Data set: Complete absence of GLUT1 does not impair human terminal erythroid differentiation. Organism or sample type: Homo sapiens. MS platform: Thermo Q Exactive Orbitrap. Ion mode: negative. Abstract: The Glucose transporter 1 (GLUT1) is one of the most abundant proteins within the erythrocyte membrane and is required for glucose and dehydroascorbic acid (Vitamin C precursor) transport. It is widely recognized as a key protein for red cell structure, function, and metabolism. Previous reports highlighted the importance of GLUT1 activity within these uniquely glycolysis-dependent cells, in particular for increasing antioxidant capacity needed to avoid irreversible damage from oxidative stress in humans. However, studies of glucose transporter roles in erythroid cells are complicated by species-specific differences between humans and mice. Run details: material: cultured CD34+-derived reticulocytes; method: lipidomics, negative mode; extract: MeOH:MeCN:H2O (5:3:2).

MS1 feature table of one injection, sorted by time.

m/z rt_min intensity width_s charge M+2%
347.8611 4.73 2.3e4 2 - -
219.8753 4.73 1.9e4 4 - -
235.8642 4.73 1.8e4 2 - -
262.8835 4.73 1.8e4 2 - -
674.1842 4.73 1.7e4 6 - -
276.9367 4.73 1.6e4 2 - -
299.0066 4.74 1.0e5 3 - -
283.0290 4.74 5.1e4 3 - -
381.0096 4.74 4.1e4 3 - -
271.9412 4.74 3.5e4 4 - -
214.9237 4.74 2.4e4 19 - -
274.9623 4.74 2.3e4 2 - -
201.8476 4.74 2.2e4 3 - -
211.9190 4.74 2.1e4 3 - -
244.9528 4.74 2.0e4 9 - -
301.9812 4.74 1.8e4 2 - -
949.1648 4.74 1.1e4 13 - -
159.9747 4.75 2.0e5 10 1 -
143.9904 4.75 1.7e5 3 - -
316.9792 4.75 9.2e4 3 - -
398.9823 4.75 6.1e4 3 - -
168.0019 4.75 5.8e4 3 - -
317.9767 4.75 5.7e4 3 - -
341.1094 4.75 5.4e4 4 - -
160.9730 4.75 5.3e4 10 - -
280.9787 4.75 4.9e4 2 - -
185.9105 4.75 4.8e4 10 - -
362.9823 4.75 4.3e4 2 - -
318.9742 4.75 3.4e4 3 - -
480.9857 4.75 2.8e4 2 1 -
198.9752 4.75 2.6e4 2 - -
320.9718 4.75 2.5e4 2 - -
307.9980 4.75 2.5e4 2 - -
400.9774 4.75 2.4e4 2 - -
239.9456 4.75 2.4e4 4 - -
399.9799 4.75 2.3e4 3 - -
365.9565 4.75 2.2e4 2 - -
319.9537 4.75 2.1e4 2 - -
365.0320 4.75 2.1e4 2 - -
282.9762 4.75 2.1e4 2 - -
292.9347 4.75 1.5e4 2 - -
223.0200 4.75 1.9e5 3 - -
387.0268 4.75 1.4e5 2 - -
469.0298 4.75 5.3e4 3 - -
181.9371 4.75 5.2e4 2 - -
225.9944 4.75 3.8e4 2 - -
305.0599 4.75 3.7e4 2 - -
390.0012 4.75 3.5e4 2 - -
288.8977 4.75 3.3e4 2 - -
154.9465 4.75 3.3e4 2 - -
261.8786 4.75 3.2e4 1 - -
240.9786 4.75 2.8e4 2 - -
172.9572 4.75 2.6e4 2 - -
263.0128 4.75 2.4e4 2 - -
144.0268 4.75 2.4e4 4 - -
444.9855 4.75 2.0e4 2 - -
196.9939 4.75 1.8e4 2 - -
127.0002 4.75 1.8e4 2 - -
347.0117 4.75 1.6e4 2 - -
174.0013 4.75 1.4e4 4 - -
1099.2018 4.75 1.0e4 3 - -
200.9447 4.76 8.6e4 2 - -
282.9486 4.76 5.3e4 3 - -
176.9486 4.76 3.6e4 2 - -
345.0159 4.76 3.5e4 5 - -
818.5929 4.76 3.2e4 2 - -
832.5129 4.76 2.7e4 7 1 -
840.5769 4.76 2.6e4 6 - -
181.0089 4.76 2.5e4 7 - -
816.5773 4.76 2.2e4 2 - -
427.0188 4.76 1.7e4 6 - -
174.9535 4.76 1.6e4 4 - -
766.5401 4.76 1.6e4 3 - -
761.5829 4.76 1.6e4 4 - -
842.5918 4.76 1.1e4 4 - -
180.9229 4.76 5.9e4 5 - -
159.9779 4.76 5.7e4 10 - -
236.9160 4.76 3.9e4 2 - -
182.9207 4.76 3.5e4 5 - -
183.0041 4.76 3.4e4 10 - -
156.9420 4.76 2.9e4 3 - -
161.0995 4.76 1.8e4 5 - -
142.9431 4.76 1.7e4 6 - -
178.9443 4.76 1.7e4 3 - -
139.0221 4.76 1.1e4 3 - -
184.9181 4.76 1.1e4 2 - -
199.8966 4.77 7.3e4 3 - -
226.9943 4.77 5.3e4 10 - -
272.8836 4.77 1.7e4 3 - -
217.9008 4.77 1.6e4 9 - -
182.9496 4.77 1.2e4 6 - -
274.8795 4.78 7.3e4 4 - -
201.8923 4.78 6.9e4 4 - -
354.8522 4.78 2.8e4 3 - -
197.9010 4.78 2.2e4 3 - -
202.8898 4.78 1.6e4 3 - -
247.0823 4.78 1.5e4 8 - -
242.0055 4.78 1.0e4 5 - -
356.8483 4.78 9.9e3 2 - -
818.1592 4.78 9.1e3 6 - -
245.0666 4.78 8.4e3 4 - -
196.9010 4.79 1.5e5 3 - -
231.0872 4.79 7.0e4 11 - -
145.0496 4.79 2.5e4 12 - -
352.8561 4.79 2.0e4 4 - -
410.9875 4.79 1.9e4 8 - -
141.0216 4.79 1.3e4 8 - -
926.4723 4.79 1.2e4 3 1 -
764.5241 4.79 1.0e4 3 - -
303.1089 4.79 9.1e3 4 - -
277.8745 4.79 1.2e5 4 - -
278.8713 4.79 6.4e4 4 - -
263.0718 4.79 2.9e4 4 - -
482.2546 4.79 2.5e4 4 2 -
838.5611 4.79 2.2e4 6 - -
340.9406 4.79 1.9e4 6 - -
275.8790 4.79 1.6e4 4 - -
279.8710 4.79 1.5e4 3 - -
261.0982 4.79 1.2e4 6 - -
373.0454 4.79 1.2e4 14 - -
950.1668 4.79 1.1e4 5 - -
1160.1678 4.79 1.1e4 7 - -
376.2261 4.80 5.6e4 5 1 -
221.0608 4.80 3.0e4 4 - -
203.0556 4.80 1.4e4 11 - -
460.2451 4.80 1.4e4 6 - -
1387.1879 4.80 1.4e4 3 - -
334.8461 4.80 1.2e4 2 - -
150.0081 4.80 8.4e3 8 - -
221.0244 4.81 1.4e5 6 - -
380.2575 4.81 8.6e4 6 1 -
263.0354 4.81 2.7e4 5 - -
836.5453 4.81 2.3e4 6 1 -
406.2730 4.81 1.8e4 4 - -
329.0209 4.81 1.8e4 5 - -
1386.4351 4.81 1.6e4 2 2 -
1222.5116 4.81 1.4e4 4 - -
860.5449 4.81 1.3e4 5 - -
164.8882 4.81 1.2e4 6 - -
392.2574 4.81 1.1e4 4 - -
215.0558 4.81 1.1e4 5 - -
140.0818 4.81 9.5e3 5 - -
246.9811 4.81 4.1e4 8 - -
179.0134 4.81 4.0e4 8 - -
808.5144 4.81 3.6e4 6 - -
282.2520 4.81 3.2e4 11 - -
834.5295 4.81 2.2e4 6 1 -
786.5306 4.81 2.1e4 6 1 -
247.0176 4.81 1.7e4 6 - -
411.0241 4.81 1.4e4 5 - -
255.2221 4.81 1.3e4 10 - -
144.0444 4.81 9.9e3 7 - -
229.1807 4.81 8.8e3 8 - -
189.0398 4.81 8.5e3 4 - -
205.1593 4.81 8.4e3 12 - -
239.1651 4.81 8.4e3 9 - -
328.9846 4.82 3.3e4 8 - -
331.9591 4.82 1.9e4 7 - -
1386.6867 4.82 1.7e4 4 - -
303.2332 4.82 1.6e4 8 - -
270.9427 4.82 1.2e4 7 - -
355.9205 4.82 1.1e4 2 - -
331.9955 4.82 1.1e4 5 - -
311.2958 4.82 1.1e4 6 - -
267.1967 4.82 9.7e3 13 - -
839.5640 4.83 1.2e4 6 - -
222.0278 4.83 9.9e3 3 - -
244.1553 4.83 9.0e3 9 - -
809.5181 4.83 1.8e4 6 - -
1069.5727 4.83 1.7e4 3 - -
352.9458 4.83 1.5e4 5 - -
254.2207 4.83 1.1e4 12 - -
269.1760 4.83 1.0e4 10 - -
1222.6552 4.83 1.0e4 3 - -
243.1965 4.83 9.1e3 6 - -
175.0604 4.83 8.1e3 4 - -
251.1289 4.83 8.0e3 10 - -
286.9740 4.85 1.1e4 8 - -
263.1654 4.85 1.1e4 4 - -
289.9486 4.85 1.1e4 8 - -
162.9302 4.85 9.7e3 10 - -
283.2582 4.85 9.0e3 4 - -
162.9389 4.85 8.0e3 4 - -
171.9569 4.86 7.0e3 3 - -
364.9609 4.87 1.1e4 5 - -
249.9557 4.87 1.0e4 10 - -
819.1569 4.87 8.9e3 7 - -
294.1793 4.87 1.0e4 6 - -
249.1496 4.88 8.1e3 4 - -
204.9701 4.88 7.7e3 4 - -
395.2440 4.88 7.5e3 3 - -
275.1656 4.89 7.7e3 3 - -
746.1389 4.89 7.3e3 3 - -
950.1652 4.89 7.3e3 6 - -
283.0290 4.89 7.0e3 3 - -
1086.1301 4.90 8.3e3 3 - -
167.1068 4.90 8.3e3 6 - -
143.0339 4.90 7.3e3 4 - -
202.0716 4.90 6.4e3 4 - -
221.1543 4.91 1.4e4 8 - -
877.1209 4.91 1.1e4 3 - -
198.0766 4.91 7.8e3 6 - -
214.1081 4.91 7.0e3 5 - -
727.1076 4.92 8.1e3 6 - -
239.1399 4.93 8.8e3 2 - -
155.0452 4.93 6.3e3 2 - -
506.9913 4.94 8.5e3 4 - -
317.9769 4.95 7.0e3 6 - -
